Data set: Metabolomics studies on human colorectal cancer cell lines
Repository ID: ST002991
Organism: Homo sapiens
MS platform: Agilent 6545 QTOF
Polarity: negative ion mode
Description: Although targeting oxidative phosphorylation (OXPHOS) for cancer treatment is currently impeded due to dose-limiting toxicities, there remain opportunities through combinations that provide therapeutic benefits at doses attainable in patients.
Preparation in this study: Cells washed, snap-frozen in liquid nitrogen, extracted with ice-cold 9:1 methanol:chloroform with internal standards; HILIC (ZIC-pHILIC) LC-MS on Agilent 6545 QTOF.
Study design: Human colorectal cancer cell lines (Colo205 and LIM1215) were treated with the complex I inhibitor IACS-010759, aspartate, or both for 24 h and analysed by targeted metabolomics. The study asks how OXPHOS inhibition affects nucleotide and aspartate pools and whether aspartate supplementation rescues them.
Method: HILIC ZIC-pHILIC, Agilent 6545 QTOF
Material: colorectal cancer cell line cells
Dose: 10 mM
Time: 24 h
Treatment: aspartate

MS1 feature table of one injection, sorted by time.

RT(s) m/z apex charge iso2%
874 333.995 3.8e3 - -
874 279.053 2.7e3 - -
875 603.988 2.4e3 - -
876 189.034 2.3e3 - -
876 309.996 2.1e3 - -
876 241.004 2.4e3 - -
876 245.004 2.1e3 - -
876 694.957 2.1e3 - -
877 435.106 3.0e3 - -
878 309.015 6.2e3 - -
878 75.020 3.3e3 - -
878 75.009 7.1e3 - -
878 111.032 5.6e3 - -
878 189.031 2.1e3 - -
879 238.007 8.7e3 - -
879 331.001 2.9e3 - -
879 117.033 2.4e3 - -
879 220.008 2.1e3 - -
879 317.982 2.1e3 - -
880 386.972 6.0e3 - -
880 352.098 5.8e3 - -
880 334.017 2.1e3 - -
880 335.012 8.0e3 - -
880 117.020 4.4e3 - -
880 326.031 2.8e3 - -
881 317.002 5.7e3 1 -
881 238.025 4.5e3 - -
881 326.035 3.1e3 - -
882 85.041 5.5e3 - -
882 386.995 3.3e3 - -
882 310.994 1.9e3 - -
882 115.921 5.9e3 - -
882 335.991 2.8e3 - -
883 315.984 3.7e3 - -
883 174.971 3.2e3 - -
883 544.993 2.7e3 - -
883 194.995 2.0e3 - -
884 202.066 4.3e3 - -
884 242.041 4.0e3 - -
884 444.995 3.2e3 - -
884 435.105 3.0e3 - -
884 292.912 2.0e3 - -
886 96.990 4.4e3 - -
886 418.099 3.8e3 - -
887 281.002 3.4e3 - -
888 148.040 2.2e3 - -
888 187.061 2.2e3 - -
889 202.048 8.7e3 1 -
889 356.031 2.6e3 - -
889 267.159 2.0e3 - -
890 383.145 3.4e3 - -
890 140.072 2.7e3 - -
890 348.005 2.0e3 - -
890 383.122 7.6e3 - -
890 317.003 3.7e3 - -
890 603.989 2.7e3 - -
890 165.038 2.5e3 - -
890 405.103 2.2e3 - -
890 218.022 2.1e3 - -
891 167.021 9.4e3 1 -
891 151.061 3.5e3 - -
891 581.957 2.1e3 - -
892 167.037 4.4e3 - -
892 308.013 3.1e3 - -
892 151.076 2.0e3 - -
893 182.072 2.0e3 - -
893 418.080 5.1e3 - -
893 171.012 4.2e3 - -
894 292.911 3.1e3 - -
896 101.025 3.7e3 - -
897 149.045 7.8e3 - -
897 71.024 4.7e3 - -
897 149.061 4.4e3 - -
897 494.994 2.6e3 - -
897 1005.009 2.4e3 - -
897 356.035 2.1e3 - -
898 257.924 2.7e3 - -
898 101.037 2.1e3 - -
899 345.000 2.7e3 - -
899 469.943 2.6e3 - -
899 305.044 2.6e3 - -
899 326.052 2.3e3 - -
900 326.031 3.5e3 - -
901 331.000 3.0e3 - -
901 394.998 4.1e3 - -
901 444.996 3.4e3 - -
901 211.001 2.3e3 - -
902 164.037 2.5e3 - -
902 154.056 2.0e3 - -
902 336.921 2.0e3 - -
903 435.106 4.0e3 - -
903 189.036 3.2e3 - -
903 372.098 2.3e3 - -
903 116.928 2.0e3 - -
903 174.971 5.5e3 - -
903 494.994 2.4e3 - -
903 430.973 2.4e3 - -
903 61.004 2.3e3 - -
903 257.937 2.0e3 - -
904 560.899 5.6e3 - -
